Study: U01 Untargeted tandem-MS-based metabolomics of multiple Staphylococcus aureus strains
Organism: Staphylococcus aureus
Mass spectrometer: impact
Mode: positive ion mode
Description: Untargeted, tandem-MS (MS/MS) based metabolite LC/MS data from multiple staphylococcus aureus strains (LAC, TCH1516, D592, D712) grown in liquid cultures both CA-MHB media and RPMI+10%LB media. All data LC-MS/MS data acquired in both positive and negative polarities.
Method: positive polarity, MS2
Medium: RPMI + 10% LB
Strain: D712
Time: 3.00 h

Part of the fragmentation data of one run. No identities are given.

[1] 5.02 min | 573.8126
171.1495|100;199.1068|53;227.1067|38;245.1277|40;342.1835|47;344.1812|74;426.2078|43;455.2710|68;474.7453|100;475.2437|57

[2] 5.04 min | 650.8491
155.0807|18;173.1302|18;201.1245|49;213.0858|22;230.1156|100;231.1159|14;300.1876|26;337.2235|25;365.2176|18;594.3225|21

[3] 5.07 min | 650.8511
173.1289|19;183.1495|23;201.1230|38;213.0873|20;230.1139|100;300.1937|17;337.2232|35;365.2146|15;594.3260|11;609.3327|14

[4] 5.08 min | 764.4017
147.0784|11;215.1422|13;217.0840|12;244.1274|100;245.1266|20;252.1411|14;300.1205|15;337.2244|10;365.2183|21;610.3428|10

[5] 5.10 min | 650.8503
155.0796|24;173.1315|20;183.1502|31;201.1236|53;230.1121|100;252.1302|17;300.1932|20;337.2198|36;365.2154|27;594.3328|17

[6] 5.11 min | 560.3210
120.0788|37;171.1500|41;199.1071|90;217.1324|48;227.1024|100;245.1262|40;342.1817|91;344.1826|49;455.2650|44;472.2964|49

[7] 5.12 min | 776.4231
197.1286|11;230.1120|16;245.1130|100;296.1970|17;331.1611|11;342.1803|11;455.2636|11;583.3240|33;584.3251|11;725.4197|19

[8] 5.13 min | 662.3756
245.1149|100;246.1233|12;298.1805|23;342.1775|18;397.2498|29;455.2684|13;496.3168|19;583.3234|21;584.3334|12;622.0266|12

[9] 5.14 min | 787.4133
195.0715|15;229.1508|17;230.1156|44;245.1121|100;296.1975|20;331.1628|29;395.2670|19;626.3608|16;644.0092|18;725.4123|15

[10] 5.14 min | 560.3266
120.0817|49;171.1508|44;199.1071|66;226.1151|37;227.1013|100;229.1207|58;342.1796|61;344.1790|51;455.2660|64;555.3446|48

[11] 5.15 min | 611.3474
169.1322|14;197.1282|33;245.1129|100;246.1131|9;296.1954|25;342.1786|14;355.1601|9;395.2648|10;455.2722|15;583.3297|12

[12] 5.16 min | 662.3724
199.1075|9;245.1112|100;246.1188|11;298.1756|14;342.1807|13;369.2471|9;397.2413|26;455.2511|13;496.3098|15;583.3177|22

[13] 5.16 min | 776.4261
230.1142|15;245.1131|100;342.1758|13;395.2724|13;428.2191|23;430.2289|14;455.2641|15;583.3358|26;707.4106|15;725.4194|15

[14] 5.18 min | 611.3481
120.0796|17;169.1317|12;174.0705|13;197.1276|29;245.1126|100;296.1964|41;342.1784|30;427.2640|12;455.2694|13;583.3194|15

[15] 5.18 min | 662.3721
217.1320|16;229.1502|14;245.1138|100;246.1185|13;298.1756|20;342.1867|15;397.2415|39;496.3167|33;497.3241|16;583.3206|33

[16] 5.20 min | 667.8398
120.0804|4;243.1280|4;244.1319|8;245.1299|5;341.1727|3;341.1961|5;473.2842|12;540.0093|5;622.0305|100;623.0329|16

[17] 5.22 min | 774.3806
172.1214|27;245.1152|14;323.1704|13;347.1810|16;428.2135|100;429.2153|22;430.2225|12;473.2635|13;474.2768|24;774.3770|18

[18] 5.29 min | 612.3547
171.1479|97;199.1051|34;199.1429|100;227.1014|53;229.1169|33;245.1214|37;342.1806|28;344.1811|96;455.2617|68;583.3196|79

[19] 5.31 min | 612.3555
171.1478|87;199.1074|39;199.1425|76;217.1306|38;227.1000|39;229.1176|31;245.1283|42;342.1782|63;344.1834|71;583.3237|100

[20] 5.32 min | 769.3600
130.0860|7;169.1302|7;195.1090|6;217.1323|13;304.1949|6;360.1940|8;473.2750|55;474.2809|22;671.2739|6;769.3531|100

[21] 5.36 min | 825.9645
199.1052|23;227.1019|34;296.1973|24;344.1808|100;345.1833|19;472.2927|24;583.3347|47;626.3470|23;707.3974|21;725.4202|45

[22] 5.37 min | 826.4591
227.1028|56;230.1134|35;296.1941|25;331.1593|29;344.1807|100;345.1833|24;583.3224|68;707.4098|23;725.4148|38;726.4240|25

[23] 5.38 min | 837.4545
197.1264|40;227.1048|50;230.1160|66;296.1960|28;331.1557|50;344.1813|100;345.1796|33;395.2635|26;583.3231|52;725.4102|36

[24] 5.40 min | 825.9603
197.1251|28;199.1075|29;227.1026|61;230.1135|41;296.1976|40;344.1821|100;583.3196|73;584.3165|37;725.4161|33;726.4236|33

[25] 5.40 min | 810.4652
200.1478|8;215.1377|5;263.1350|29;326.2064|6;360.1891|100;361.1941|20;537.2960|6;620.3371|6;638.3840|6;639.3505|6

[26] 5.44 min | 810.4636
215.1411|7;228.1343|13;263.1375|37;264.1410|6;308.2056|8;325.1845|7;360.1905|100;361.2027|23;522.3176|7;638.3378|10

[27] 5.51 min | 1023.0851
226.1137|9;263.1391|25;312.1644|6;340.1591|6;360.1920|100;361.1952|31;453.2433|14;459.2645|8;653.3676|24;933.5485|7

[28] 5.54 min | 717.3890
169.1329|33;245.1133|100;310.1383|35;342.1862|33;381.2160|41;409.2079|73;455.2696|28;508.2802|39;583.3295|48;584.3306|27

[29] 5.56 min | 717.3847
169.1349|20;245.1132|100;310.1381|24;342.1840|21;381.2135|35;409.2108|39;455.2646|18;508.2776|29;583.3235|46;584.3278|23

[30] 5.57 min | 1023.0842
139.0573|7;244.1342|9;263.1421|18;264.1416|10;360.1942|100;361.1968|32;459.2673|9;537.3398|7;653.3548|9;696.7448|8

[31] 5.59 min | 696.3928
120.0798|17;200.1404|63;217.1292|23;228.1381|21;245.1148|100;246.1190|35;342.1788|40;455.2651|20;583.3264|42;584.3329|20

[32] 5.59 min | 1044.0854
245.1159|100;246.1136|10;455.2714|13;472.2982|8;583.3259|38;584.3277|12;682.4091|11;827.4352|42;828.4335|25;1032.6078|11

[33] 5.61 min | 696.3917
200.1404|45;217.1365|25;228.1341|15;245.1118|100;246.1126|18;342.1815|29;537.3045|23;583.3199|45;584.3331|28;638.3503|24

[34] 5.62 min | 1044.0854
245.1141|100;246.1185|15;342.1841|9;355.1595|8;455.2651|11;583.3239|35;584.3303|19;638.3488|9;827.4376|38;828.4393|24

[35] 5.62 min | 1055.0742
245.1132|100;355.1604|15;356.1486|18;583.3256|32;827.4348|36;828.4316|29;941.0049|31;941.5159|33;942.0219|15;1055.0896|19

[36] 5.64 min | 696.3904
200.1386|45;228.1315|13;245.1139|100;246.1178|12;308.1992|13;342.1799|23;409.2459|13;455.2695|26;583.3253|32;638.3527|26

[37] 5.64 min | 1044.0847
245.1124|100;246.1143|16;342.1836|7;355.1680|13;455.2614|7;583.3224|30;584.3255|16;827.4271|42;828.4354|25;865.4690|9

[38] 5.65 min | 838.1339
226.1161|14;245.1139|100;246.1144|17;340.1599|33;453.2466|22;455.2632|16;583.3230|41;653.3594|30;821.4202|23;827.4233|17

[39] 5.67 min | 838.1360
245.1129|100;246.1136|11;340.1614|16;342.1795|12;453.2410|19;455.2658|15;583.3238|24;584.3224|13;653.3591|16;827.4218|11

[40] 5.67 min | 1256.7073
245.1140|98;453.2453|18;455.2660|22;583.3220|45;584.3242|22;653.3624|43;654.3710|14;827.4317|100;828.4306|46;829.4416|16

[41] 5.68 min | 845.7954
245.1140|100;340.1589|20;425.2518|14;453.2461|24;455.2674|13;583.3158|19;583.3541|13;653.3568|25;827.4383|12;843.4060|43

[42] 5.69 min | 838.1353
226.1206|14;245.1140|100;246.1142|15;340.1568|18;342.1820|14;453.2484|20;455.2651|16;583.3218|33;653.3602|19;827.4258|15

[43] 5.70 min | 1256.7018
245.1136|71;455.2604|15;583.3229|60;584.3275|17;635.3488|19;653.3579|46;654.3732|14;827.4312|100;828.4313|50;926.4885|13

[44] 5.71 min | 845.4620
197.1251|17;226.1169|22;245.1118|100;246.1154|20;340.1637|24;453.2528|21;583.3324|33;638.3548|18;653.3650|22;843.3895|37

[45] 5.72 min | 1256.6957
245.1134|80;342.1822|16;583.3211|72;584.3250|21;635.3513|19;653.3648|44;827.4271|100;828.4306|36;829.4413|24;1032.6179|17

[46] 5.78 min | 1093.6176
199.1086|11;227.1033|20;344.1795|100;345.1879|18;455.2641|12;472.2393|13;583.3239|24;584.3284|12;926.4920|49;927.4949|32

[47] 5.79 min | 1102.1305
227.1016|26;344.1814|100;345.1831|14;583.3270|29;926.4949|61;927.4949|32;928.4955|12;990.5505|22;991.0456|32;991.5531|14

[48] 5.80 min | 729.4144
199.1068|44;200.1393|84;227.1027|63;228.1337|35;342.1772|50;344.1824|100;455.2633|42;472.2964|27;583.3268|97;638.3560|34

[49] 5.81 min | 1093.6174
199.1083|8;227.1024|23;344.1822|100;345.1844|21;455.2584|9;583.3246|24;584.3245|9;926.4984|43;927.4955|24;928.5032|8

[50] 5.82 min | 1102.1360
200.1373|13;227.1045|19;344.1817|100;345.1891|16;583.3223|30;926.5103|38;927.5059|22;928.5108|11;990.5436|28;991.0464|26

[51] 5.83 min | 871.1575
199.1078|20;227.1024|37;229.1176|16;340.1629|22;344.1820|100;345.1814|17;453.2461|24;455.2664|18;583.3253|46;653.3582|26

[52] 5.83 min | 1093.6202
227.1018|21;247.1288|11;344.1802|100;345.1838|23;583.3261|27;584.3242|14;638.3457|9;926.4932|53;927.5031|23;1032.6107|10

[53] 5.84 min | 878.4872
199.1079|28;226.1185|27;227.1019|37;340.1620|40;344.1806|100;345.1836|23;453.2464|35;583.3238|40;638.3518|31;653.3561|32

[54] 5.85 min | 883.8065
226.1193|53;227.1061|43;340.1602|77;344.1826|100;425.2460|49;453.2481|50;653.3636|41;816.7532|31;817.0967|53;817.4288|30

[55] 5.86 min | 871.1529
199.1094|20;227.1022|42;340.1606|20;344.1802|100;453.2459|23;455.2644|20;583.3235|54;584.3265|20;638.3514|19;653.3605|26

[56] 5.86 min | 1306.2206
227.1035|16;344.1809|100;345.1849|19;472.2445|19;583.3280|46;653.3677|36;654.3705|22;926.5026|70;927.5033|50;928.4977|14

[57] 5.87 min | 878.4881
226.1185|27;308.2010|20;340.1605|41;344.1794|100;345.1830|22;453.2433|24;583.3274|35;584.3218|20;653.3594|22;654.3578|20

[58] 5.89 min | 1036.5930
227.1045|34;228.1021|19;229.1204|14;344.1804|100;345.1891|21;455.2781|14;583.3228|29;926.4871|29;927.5170|28;928.5093|15

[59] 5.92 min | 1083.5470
229.1641|9;245.1131|14;347.1278|12;609.3498|10;719.3525|11;1055.0485|10;1055.5310|11;1057.5647|10;1065.5383|11;1083.5468|100

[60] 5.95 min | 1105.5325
344.1870|22;638.3438|9;914.2051|7;926.5159|8;990.5627|7;991.0471|11;1066.5753|6;1085.5319|7;1085.5826|8;1105.5303|100
